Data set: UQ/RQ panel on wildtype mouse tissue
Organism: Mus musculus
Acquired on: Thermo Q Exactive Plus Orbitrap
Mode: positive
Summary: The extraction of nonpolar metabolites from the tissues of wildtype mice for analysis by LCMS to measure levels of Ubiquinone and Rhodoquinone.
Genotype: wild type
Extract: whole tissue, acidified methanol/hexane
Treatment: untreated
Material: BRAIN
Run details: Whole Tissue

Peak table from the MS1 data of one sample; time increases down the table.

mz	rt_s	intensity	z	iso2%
842.566	615	3.2e4	-	-
630.621	615	2.8e4	-	-
803.568	616	2.5e4	-	-
827.700	616	2.5e4	-	-
802.579	616	3.5e4	-	-
760.874	616	7.3e4	-	-
848.468	616	2.6e4	-	-
830.562	616	7.5e4	-	-
745.572	616	4.3e4	-	-
760.296	616	5.9e4	-	-
847.630	616	4.4e4	-	-
862.533	616	3.2e4	-	-
890.469	616	4.8e4	-	-
743.537	616	3.3e4	-	-
892.474	616	3.2e4	-	-
861.505	617	3.7e4	-	-
818.564	617	3.9e4	-	-
816.577	617	6.7e4	-	-
630.630	617	3.7e4	-	-
669.420	617	2.4e4	-	-
911.554	617	2.7e4	-	-
817.556	618	4.3e4	-	-
856.730	618	4.0e4	-	-
844.551	618	3.6e4	-	-
734.842	618	2.9e4	-	-
845.515	618	2.6e4	-	-
851.494	618	2.8e4	-	-
886.556	618	6.1e4	-	-
854.571	618	2.5e4	-	-
877.561	618	4.0e4	-	-
685.387	618	3.8e4	-	-
830.563	618	7.1e4	-	-
748.810	618	3.0e4	-	-
816.559	619	7.1e4	-	-
856.720	619	3.6e4	-	-
685.398	619	3.3e4	-	-
850.474	619	3.8e4	-	-
854.562	619	2.9e4	-	-
861.516	620	4.1e4	-	-
856.745	620	3.5e4	-	-
743.545	620	3.3e4	-	-
830.579	620	8.2e4	-	-
844.551	620	4.5e4	-	-
845.529	620	2.7e4	-	-
828.565	620	7.1e4	-	-
821.586	620	3.6e4	-	-
818.559	620	4.4e4	-	-
822.589	620	3.3e4	-	-
816.576	621	6.7e4	-	-
634.530	621	3.2e4	-	-
800.625	621	3.2e4	-	-
851.508	621	2.5e4	-	-
874.646	621	4.3e4	-	-
863.539	621	2.4e4	-	-
830.564	622	7.4e4	-	-
850.477	622	3.8e4	-	-
889.570	622	3.2e4	-	-
884.775	622	2.5e4	-	-
803.565	622	2.5e4	-	-
816.560	622	7.5e4	-	-
844.550	622	4.7e4	-	-
734.842	622	2.8e4	-	-
856.508	622	2.7e4	-	-
898.778	622	2.5e4	-	-
669.417	622	2.5e4	-	-
685.395	622	4.3e4	-	-
906.608	622	3.2e4	-	-
845.529	622	2.6e4	-	-
828.542	623	6.1e4	-	-
877.566	623	4.2e4	-	-
822.605	623	3.8e4	-	-
691.475	623	2.6e4	-	-
886.557	623	6.0e4	-	-
828.566	624	7.7e4	-	-
721.563	624	2.5e4	-	-
817.558	624	3.7e4	-	-
851.493	624	2.9e4	-	-
862.529	624	3.7e4	-	-
929.776	624	2.5e4	-	-
760.295	624	5.7e4	1	-
830.563	624	6.6e4	-	-
889.584	624	3.6e4	-	-
831.587	624	3.5e4	-	-
918.533	625	2.6e4	-	-
818.557	625	3.4e4	-	-
892.475	625	2.8e4	-	-
822.606	625	3.8e4	-	-
641.367	625	5.1e4	-	-
803.568	625	2.6e4	-	-
828.542	625	6.6e4	-	-
877.566	625	4.0e4	-	-
856.508	625	3.4e4	-	-
633.520	625	5.2e4	-	-
691.473	625	2.6e4	-	-
831.587	626	3.1e4	-	-
906.603	626	2.7e4	-	-
891.466	626	3.4e4	-	-
625.397	626	2.9e4	-	-
908.520	626	2.4e4	-	-
881.759	626	3.5e4	-	-
799.540	626	4.3e4	-	-
734.842	627	2.8e4	-	-
861.502	627	4.9e4	-	-
901.513	627	2.4e4	-	-
831.563	627	3.2e4	-	-
798.564	627	8.5e4	-	-
872.761	627	2.7e4	-	-
848.463	627	2.7e4	-	-
816.580	627	6.3e4	-	-
818.574	627	4.6e4	-	-
850.461	627	4.6e4	-	-
890.456	627	5.5e4	-	-
818.556	628	3.4e4	-	-
846.503	628	2.5e4	-	-
685.394	628	2.8e4	-	-
911.553	628	2.5e4	-	-
862.523	628	3.1e4	-	-
818.547	628	3.8e4	-	-
816.558	629	6.0e4	-	-
856.503	629	3.0e4	-	-
773.595	629	8.6e4	-	-
760.809	629	5.5e4	-	-
798.562	629	8.3e4	-	-
630.620	629	3.4e4	-	-
817.581	629	3.5e4	-	-
831.584	629	3.5e4	-	-
655.564	630	4.0e4	-	-
906.608	630	2.7e4	-	-
901.509	630	2.5e4	-	-
799.550	630	2.5e4	-	-
803.565	630	2.5e4	-	-
822.607	631	3.6e4	-	-
890.629	631	3.2e4	-	-
850.468	631	4.1e4	-	-
817.560	631	3.5e4	-	-
800.625	631	2.5e4	-	-
717.530	631	8.7e4	-	-
828.542	631	6.7e4	-	-
844.552	631	4.2e4	-	-
831.562	631	3.5e4	-	-
941.481	631	3.1e4	-	-
795.561	631	2.7e4	-	-
721.564	631	2.6e4	-	-
906.625	632	3.3e4	-	-
799.538	632	3.3e4	-	-
907.516	632	2.6e4	-	-
816.559	632	5.7e4	-	-
906.600	632	2.6e4	-	-
798.550	633	8.8e4	-	-
845.533	633	3.0e4	-	-
685.396	633	2.9e4	-	-
818.556	633	4.9e4	-	-
669.421	633	2.8e4	-	-
795.573	633	2.6e4	-	-
842.585	633	4.6e4	-	-
890.624	633	2.7e4	-	-
830.561	633	6.2e4	-	-
799.543	633	3.5e4	-	-
912.560	633	2.4e4	-	-
850.493	634	3.8e4	-	-
821.594	634	4.2e4	-	-
822.599	634	4.0e4	-	-
910.536	634	3.2e4	-	-
877.556	634	3.1e4	-	-
845.528	634	2.8e4	-	-
854.559	634	2.7e4	-	-
889.586	634	3.1e4	-	-
795.566	634	2.5e4	-	-
803.571	634	3.4e4	-	-
828.542	635	6.0e4	-	-
856.502	635	3.2e4	1	-
903.593	635	3.8e4	-	-
877.567	635	3.3e4	-	-
862.543	635	3.1e4	-	-
890.625	635	3.2e4	-	-
856.509	635	2.8e4	-	-
816.577	636	6.4e4	-	-
903.567	636	2.7e4	-	-
907.518	636	3.0e4	-	-
889.569	636	3.0e4	-	-
907.526	636	2.6e4	-	-
818.558	636	3.8e4	-	-
798.559	636	8.0e4	-	-
878.569	636	2.9e4	-	-
817.580	636	3.4e4	-	-
607.510	637	5.8e4	-	-
850.494	637	3.5e4	1	-
830.580	637	7.1e4	1	-
890.459	637	4.8e4	-	-
828.564	637	6.5e4	-	-
760.809	637	5.6e4	-	-
799.542	637	3.5e4	-	-
903.588	638	3.6e4	-	-
817.559	638	3.2e4	-	-
878.557	638	2.6e4	-	-
906.597	638	2.5e4	-	-
862.531	638	3.5e4	-	-
607.498	638	6.2e4	-	-
685.395	638	3.1e4	-	-
795.571	638	2.7e4	-	-
